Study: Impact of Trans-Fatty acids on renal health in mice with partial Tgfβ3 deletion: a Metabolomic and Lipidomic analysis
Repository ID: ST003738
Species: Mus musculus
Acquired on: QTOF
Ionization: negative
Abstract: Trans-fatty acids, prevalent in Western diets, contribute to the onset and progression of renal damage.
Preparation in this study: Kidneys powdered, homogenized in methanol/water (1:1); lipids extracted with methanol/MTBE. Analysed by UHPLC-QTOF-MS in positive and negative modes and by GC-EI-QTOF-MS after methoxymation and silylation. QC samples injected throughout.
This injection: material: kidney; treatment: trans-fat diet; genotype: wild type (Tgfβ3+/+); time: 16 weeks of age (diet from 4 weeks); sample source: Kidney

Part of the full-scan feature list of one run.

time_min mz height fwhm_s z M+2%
25.06 166.866 1.1e3 25 - -
25.06 589.763 1.1e3 120 - -
25.07 233.945 1.2e3 34 - -
25.07 393.893 1.1e3 30 - -
25.07 390.875 1.1e3 41 - -
25.07 295.989 1.0e3 20 - -
25.09 788.947 1.0e3 63 - -
25.11 375.951 1.2e3 16 - -
25.11 374.955 1.1e3 9 - -
25.11 447.975 1.1e3 7 - -
25.12 56.944 9.4e2 13 - -
25.14 160.975 1.7e3 10 - -
25.14 480.815 1.2e3 176 - -
25.14 97.946 1.2e3 207 - -
25.16 205.985 1.0e3 8 - -
25.16 148.953 9.8e2 14 - -
25.16 395.897 9.5e2 8 - -
25.16 276.901 9.4e2 6 - -
25.17 239.947 9.8e2 6 - -
25.21 191.001 1.4e3 341 - -
25.21 174.997 9.8e2 33 - -
25.22 221.025 1.3e3 187 - -
25.22 233.939 1.1e3 21 - -
25.22 418.847 1.1e3 27 - -
25.24 89.918 1.1e3 17 - -
25.24 604.798 1.0e3 57 - -
25.24 243.890 9.8e2 24 - -
25.26 692.958 1.5e3 418 - -
25.26 392.883 1.3e3 118 - -
25.26 439.888 1.2e3 169 - -
25.26 178.953 1.1e3 7 - -
25.27 310.931 2.8e3 680 - -
25.27 147.893 1.3e3 136 - -
25.27 800.955 1.2e3 275 - -
25.27 337.205 1.2e3 237 - -
25.27 530.866 1.1e3 197 - -
25.29 116.986 1.6e3 56 - -
25.29 184.920 9.4e2 18 - -
25.31 266.151 1.2e3 209 - -
25.31 165.041 1.2e3 31 - -
25.32 304.983 1.2e3 41 - -
25.32 670.779 1.1e3 203 - -
25.32 728.806 1.0e3 26 - -
25.32 466.827 1.0e3 34 - -
25.34 144.870 1.3e3 24 - -
25.34 647.792 1.0e3 120 - -
25.36 290.933 1.3e3 95 - -
25.39 166.866 1.2e3 127 - -
25.39 88.934 1.1e3 91 - -
25.39 459.001 1.0e3 15 - -
25.39 1115.988 9.7e2 30 - -
25.41 295.990 1.2e3 9 - -
25.41 328.956 1.2e3 14 - -
25.41 351.906 1.0e3 18 - -
25.41 828.093 9.9e2 16 - -
25.41 178.911 9.4e2 17 - -
25.42 375.950 1.2e3 16 - -
25.44 373.954 3.0e3 12 - -
25.44 254.934 1.8e3 36 - -
25.44 806.977 9.9e2 66 - -
25.46 398.883 1.3e3 166 - -
25.46 352.923 1.1e3 13 - -
25.46 232.892 1.1e3 13 - -
25.47 276.895 1.3e3 16 - -
25.47 738.950 9.5e2 9 - -
25.49 178.977 1.3e3 16 - -
25.49 296.990 9.9e2 10 - -
25.51 321.893 1.5e3 149 - -
25.51 203.890 1.1e3 17 - -
25.51 349.903 9.8e2 10 - -
25.52 344.862 1.3e3 59 - -
25.52 165.041 1.1e3 44 - -
25.56 157.931 1.5e3 329 - -
25.57 562.970 1.2e3 139 - -
25.57 325.904 1.1e3 19 - -
25.57 974.933 9.8e2 45 - -
25.57 293.877 9.6e2 19 - -
25.59 726.963 1.2e3 132 - -
25.59 124.933 1.1e3 16 - -
25.61 712.958 1.3e3 284 - -
25.61 514.891 9.8e2 154 - -
25.61 792.951 9.6e2 39 - -
25.62 118.897 1.1e3 15 - -
25.62 676.966 1.1e3 69 - -
25.64 219.951 1.5e3 33 - -
25.64 473.284 1.3e3 225 - -
25.64 674.956 1.1e3 33 - -
25.66 774.948 1.3e3 244 - -
25.66 250.145 9.9e2 20 - -
25.66 303.914 9.8e2 44 - -
25.66 236.945 9.4e2 9 - -
25.67 1045.935 1.3e3 407 - -
25.67 305.914 1.0e3 39 - -
25.67 626.969 1.0e3 57 - -
25.69 367.901 1.0e3 50 - -
25.69 250.941 9.7e2 22 - -
25.69 432.182 9.5e2 16 - -
25.71 294.883 9.4e2 14 - -
25.74 56.964 1.2e3 78 - -
25.74 196.920 1.0e3 16 - -
